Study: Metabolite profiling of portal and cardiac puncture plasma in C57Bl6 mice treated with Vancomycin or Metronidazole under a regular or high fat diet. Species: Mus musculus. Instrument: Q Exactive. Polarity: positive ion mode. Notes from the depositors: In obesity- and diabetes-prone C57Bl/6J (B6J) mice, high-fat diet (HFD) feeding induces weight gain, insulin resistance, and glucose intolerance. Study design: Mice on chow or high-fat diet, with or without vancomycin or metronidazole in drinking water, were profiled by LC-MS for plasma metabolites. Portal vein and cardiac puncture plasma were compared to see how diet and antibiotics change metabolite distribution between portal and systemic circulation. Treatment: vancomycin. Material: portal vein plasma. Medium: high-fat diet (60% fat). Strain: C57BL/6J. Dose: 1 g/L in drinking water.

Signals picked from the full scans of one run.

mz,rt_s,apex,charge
684.119,118,2.0e5,-
140.106,118,3.6e5,-
344.225,118,3.1e5,-
203.127,118,1.6e5,-
239.147,119,1.4e6,-
141.000,119,4.3e5,-
105.090,119,2.6e5,-
135.116,119,1.6e5,-
244.062,119,7.5e5,1
87.080,119,4.1e5,-
165.075,119,3.1e5,-
199.045,119,2.4e6,1
156.039,119,2.2e6,1
299.146,119,4.1e5,1
174.050,119,2.1e5,-
690.612,120,1.3e6,1
274.076,120,9.0e5,-
300.199,120,6.2e5,-
219.021,120,4.5e5,-
196.125,120,2.8e5,-
130.049,120,2.7e5,-
217.055,120,2.0e5,-
133.085,120,2.0e5,-
552.057,120,1.9e5,-
463.853,120,1.7e5,-
461.855,120,1.8e5,-
240.151,120,1.5e5,-
666.613,120,1.2e6,1
442.057,121,3.6e5,-
713.060,121,1.3e6,1
391.051,121,3.1e5,-
287.042,121,3.0e5,-
503.048,121,2.2e5,-
395.045,121,1.9e5,-
495.060,121,1.7e5,-
338.048,121,1.3e6,-
340.045,121,1.1e6,-
711.063,121,1.1e6,1
446.051,121,9.1e5,-
444.054,121,8.2e5,-
336.050,121,7.6e5,-
448.048,121,6.7e5,-
709.066,121,6.0e5,1
717.055,121,5.6e5,1
342.042,121,4.9e5,-
285.045,121,4.7e5,-
179.039,121,4.4e5,-
177.042,121,4.2e5,-
283.048,121,3.4e5,-
393.048,121,3.2e5,-
450.045,121,2.3e5,-
167.153,121,3.0e5,-
102.127,122,5.2e5,-
256.174,122,4.6e5,-
139.122,122,3.4e5,-
232.153,122,1.0e6,-
143.153,122,3.2e5,-
85.039,122,1.9e5,-
171.185,123,3.1e5,-
130.060,124,3.8e5,-
460.266,124,5.5e5,-
226.082,124,1.7e5,-
86.096,126,4.4e5,-
240.179,126,1.9e5,-
461.270,127,1.7e5,-
206.080,130,1.7e5,-
624.442,132,4.3e5,1
230.101,134,1.6e5,-
189.075,134,1.7e5,-
144.981,135,8.2e5,-
333.188,135,5.3e5,-
146.980,135,5.2e5,-
350.215,135,1.7e5,-
371.121,137,4.4e5,-
224.127,137,1.6e5,-
189.061,137,1.6e5,-
372.125,138,2.2e6,1
389.151,138,3.1e5,1
417.182,138,2.1e5,1
255.157,138,8.9e5,1
291.178,138,6.7e5,1
253.118,138,4.6e5,-
248.147,138,4.0e5,-
195.101,138,2.9e5,-
313.160,138,2.3e5,-
336.235,138,2.1e5,-
252.158,138,2.1e5,-
151.075,138,1.6e6,1
123.080,138,1.3e6,1
232.026,138,1.7e5,-
256.225,138,7.6e5,1
243.121,138,4.1e5,-
205.106,138,4.1e5,-
261.131,138,4.0e5,-
380.334,138,3.0e5,1
95.085,138,2.9e5,-
172.169,138,2.8e5,-
177.090,138,2.2e5,-
344.093,138,2.0e5,-
544.226,138,1.7e5,-
413.302,138,1.6e5,-
278.158,138,1.6e5,-
373.138,138,1.6e5,-
173.116,139,2.0e6,1
211.168,139,1.5e6,1
155.106,139,1.5e6,1
193.158,139,1.2e6,1
315.131,139,7.1e5,1
175.147,139,5.8e5,1
137.095,139,5.4e5,-
190.143,139,4.1e5,-
386.140,139,3.9e5,-
167.106,139,3.4e5,-
258.205,139,3.0e5,-
540.231,139,2.5e5,1
109.101,139,2.4e5,-
326.303,139,2.3e5,-
375.152,139,2.0e5,-
152.070,139,1.9e5,-
391.147,139,1.8e5,-
345.142,139,1.8e5,-
256.189,139,1.8e5,-
466.407,139,1.7e5,-
358.109,139,1.6e5,-
254.210,139,1.6e5,-
496.205,139,1.6e5,-
240.194,139,1.5e5,-
273.252,139,1.3e6,1
166.085,139,6.3e5,-
197.153,139,4.8e5,1
438.376,139,4.7e5,1
241.142,139,4.2e5,-
105.090,139,4.0e5,-
191.127,139,3.7e5,-
179.142,139,3.6e5,-
211.132,139,3.5e5,1
394.223,139,3.5e5,-
346.146,139,3.4e5,-
259.236,139,3.3e5,-
559.170,139,3.1e5,1
250.176,139,2.6e5,-
154.085,139,2.4e5,-
328.318,139,2.4e5,-
116.106,139,2.3e5,-
115.075,139,1.8e5,-
227.163,139,1.6e5,-
255.111,139,1.6e5,-
153.090,139,1.4e6,1
246.058,139,7.9e5,1
131.106,139,6.5e5,-
87.080,139,4.6e5,-
377.168,139,4.0e5,1
300.287,139,3.5e5,-
73.064,139,3.4e5,-
161.132,139,2.4e5,-
249.168,139,1.8e5,-
224.090,139,1.6e5,-
272.256,139,1.6e5,-
224.184,139,9.7e5,1
200.163,139,6.8e5,1
217.161,139,4.8e5,-
252.215,139,3.5e5,-
452.391,139,3.4e5,1
253.053,139,2.0e5,-
289.246,139,2.0e5,-
263.147,139,2.0e5,-
615.428,140,2.2e6,1
212.163,140,5.4e5,1
279.091,140,4.4e5,1
223.987,140,4.0e5,-
141.090,140,7.3e5,1
230.174,140,5.2e5,1
370.059,140,2.0e5,-
319.126,140,1.5e5,-
159.101,140,4.5e5,-
232.068,140,2.3e5,-
378.199,140,1.6e5,-
249.031,140,4.3e5,-
210.111,140,2.1e5,-
424.360,141,3.7e5,1
139.075,141,6.7e5,1
186.057,141,3.2e5,-
342.064,141,2.4e5,-
274.076,142,1.5e6,1
198.148,142,4.4e5,1
191.106,142,4.1e5,1
186.148,142,3.7e5,-
242.210,142,6.6e5,1
302.230,142,3.8e5,1
217.055,142,3.4e5,-
242.173,142,3.1e5,1
203.076,142,2.1e5,-
173.070,142,1.6e5,-
169.133,142,1.6e5,-
216.158,143,6.4e5,-
219.173,143,3.8e5,-
149.026,143,3.7e5,-
174.050,143,3.5e5,-
361.137,143,1.6e6,-
212.091,144,2.0e5,-
258.095,144,2.0e5,-
172.132,144,1.8e6,1
362.140,145,3.2e5,-
171.148,145,2.1e6,1
219.021,145,8.5e5,1
184.132,146,3.6e5,1
165.090,146,2.6e5,1
288.215,146,5.9e5,-
137.070,146,4.1e5,-
683.128,147,2.5e5,-
286.210,147,2.7e5,-
202.143,147,4.1e5,-
682.121,148,3.6e5,-
426.318,148,7.1e5,1
373.271,148,3.2e5,-
269.184,148,3.0e5,-
272.184,148,3.0e5,-
392.285,148,1.5e5,-
244.116,149,1.6e5,-
274.199,149,6.2e5,-
391.281,149,5.7e5,-
216.194,150,1.1e6,1
158.117,150,1.8e5,-
170.117,151,7.0e5,1
332.252,151,4.8e5,-
132.101,151,2.0e6,-
144.981,151,2.5e5,-
128.106,151,2.3e5,-
156.101,151,8.5e5,-
258.058,152,8.4e5,1
188.127,152,3.7e5,1
463.853,152,1.8e5,-
189.111,152,1.8e5,-
235.168,152,8.0e5,1
86.096,152,4.1e5,-
461.855,153,1.9e5,-
364.217,153,1.8e5,-
251.184,154,7.7e5,-
171.075,154,3.6e5,-
363.214,155,8.0e5,-
295.046,155,1.6e5,-
177.090,156,8.6e5,1
223.025,156,4.6e5,1
151.005,156,5.5e5,-
247.053,156,3.6e5,1
179.127,156,3.8e5,-
299.147,157,1.1e6,-
129.054,157,1.6e5,-
349.235,158,4.4e5,1
228.158,158,2.1e5,-
344.204,158,2.1e5,-
135.080,159,9.0e5,-
165.075,159,6.9e5,-
117.090,159,1.9e5,-
300.150,159,1.7e5,-
193.142,160,1.0e6,1
200.127,161,4.1e5,1
784.659,161,2.3e5,1
144.981,161,2.9e5,-
135.101,162,4.1e5,-
219.075,162,2.1e5,1
194.080,164,2.4e5,-
146.979,164,1.8e5,-
174.112,166,7.8e5,1
161.080,166,4.1e5,-
259.187,166,3.3e5,-
263.104,166,2.4e5,-
87.044,166,1.6e5,-
189.061,166,1.8e5,-
131.533,167,1.6e5,-
186.111,167,2.5e5,1
74.060,167,4.1e5,-
232.117,167,2.0e5,-
250.986,169,3.2e5,-
177.042,169,1.9e5,-
233.091,171,3.3e5,-
205.096,171,3.4e5,-
165.111,171,3.2e5,1
342.042,171,2.0e5,-
188.070,171,2.0e5,-
217.055,171,1.9e5,-
526.429,171,1.5e5,-
243.096,172,3.3e5,-
166.052,172,1.5e5,-
201.101,172,4.6e5,-
229.096,172,3.9e5,1
700.566,172,2.8e5,1
130.064,172,2.0e5,-
174.050,172,1.6e5,-
292.163,172,4.9e5,-
237.168,173,3.3e5,-
160.096,173,3.0e5,-
172.096,173,2.0e5,-
181.052,174,4.3e5,-
244.062,174,1.5e5,-
128.053,174,2.0e5,-
711.064,175,5.2e5,-
267.096,175,2.2e5,-
137.070,176,4.8e5,1
497.057,176,1.9e5,-
338.048,176,6.0e5,-
158.080,176,2.3e5,-
144.981,177,3.4e5,-
146.980,177,1.9e5,-
179.127,177,3.9e5,-
131.533,178,1.6e5,-
99.043,179,2.2e5,-
81.033,179,2.1e5,-
156.065,179,1.5e5,-
146.980,180,1.8e5,-
117.054,180,3.3e5,-
337.173,180,2.1e5,-
221.120,181,6.0e5,-
446.051,181,3.6e5,-
246.078,181,2.8e5,-
262.036,181,2.2e5,-
154.060,181,1.6e5,-
340.045,181,4.8e5,-
709.067,181,2.8e5,-
179.040,181,1.8e5,-
91.021,181,1.7e5,-
283.048,181,1.5e5,-
285.045,184,2.1e5,-
347.121,184,1.3e6,-
133.049,184,2.3e5,-
94.065,185,1.7e5,-
97.039,186,3.1e5,-
114.037,186,4.5e5,-
212.163,186,7.9e5,-
444.054,186,3.3e5,-
287.214,186,2.6e5,-
111.055,187,1.6e6,1
76.272,187,2.9e5,-
131.117,188,4.2e5,1
245.093,188,1.7e5,-
162.090,188,1.7e5,-
251.101,188,2.0e6,1
111.055,188,1.8e6,-
269.184,188,9.1e5,-
208.096,188,7.4e5,-
336.051,188,3.2e5,-
717.055,188,2.7e5,-
348.124,188,2.6e5,-
166.085,188,2.4e5,-
194.047,189,2.5e5,-
76.272,189,3.1e5,-
331.268,189,1.8e5,-
501.051,189,1.8e5,-
286.210,190,1.7e6,-
224.090,190,3.8e5,1
86.096,190,3.1e5,-
76.272,191,3.4e5,-
144.065,191,2.2e5,-
708.445,192,1.8e5,1
223.153,193,5.1e5,-
74.350,194,2.0e5,-
74.351,194,3.0e5,-
76.271,194,2.2e5,-
689.472,194,1.6e5,-
124.086,195,2.3e5,-
124.086,196,8.1e5,-
76.272,196,3.2e5,-
685.168,196,1.7e6,1
731.522,196,3.4e5,1
682.120,196,2.4e5,-
619.158,196,2.4e5,1
632.166,196,2.1e6,1
668.453,196,2.5e5,-
74.350,196,5.5e5,-
74.350,196,3.6e5,-
144.981,196,3.0e5,-
684.138,197,4.9e5,1
669.147,197,6.9e5,-
671.144,197,1.8e5,-
658.201,197,1.8e5,1
614.176,198,7.7e5,1
668.181,198,3.3e5,-
76.272,198,2.6e5,-
649.169,198,1.7e5,-
672.175,198,2.0e6,-
654.147,198,7.4e5,-
74.351,198,5.5e5,-
665.164,198,3.1e5,1
611.245,198,3.0e5,-
686.135,198,2.1e5,-
700.132,199,4.4e5,1
651.139,199,3.5e5,-
678.169,199,1.6e5,1
652.148,200,2.7e6,1
668.142,200,2.3e6,-
667.179,200,9.3e5,-
670.140,200,5.8e5,-
657.198,200,4.8e5,-
673.177,200,4.3e5,-
655.152,200,2.8e5,-
74.463,200,2.0e5,-
648.161,200,1.9e5,-
74.573,200,1.6e5,-
674.129,201,2.0e5,-
654.125,202,2.4e5,-
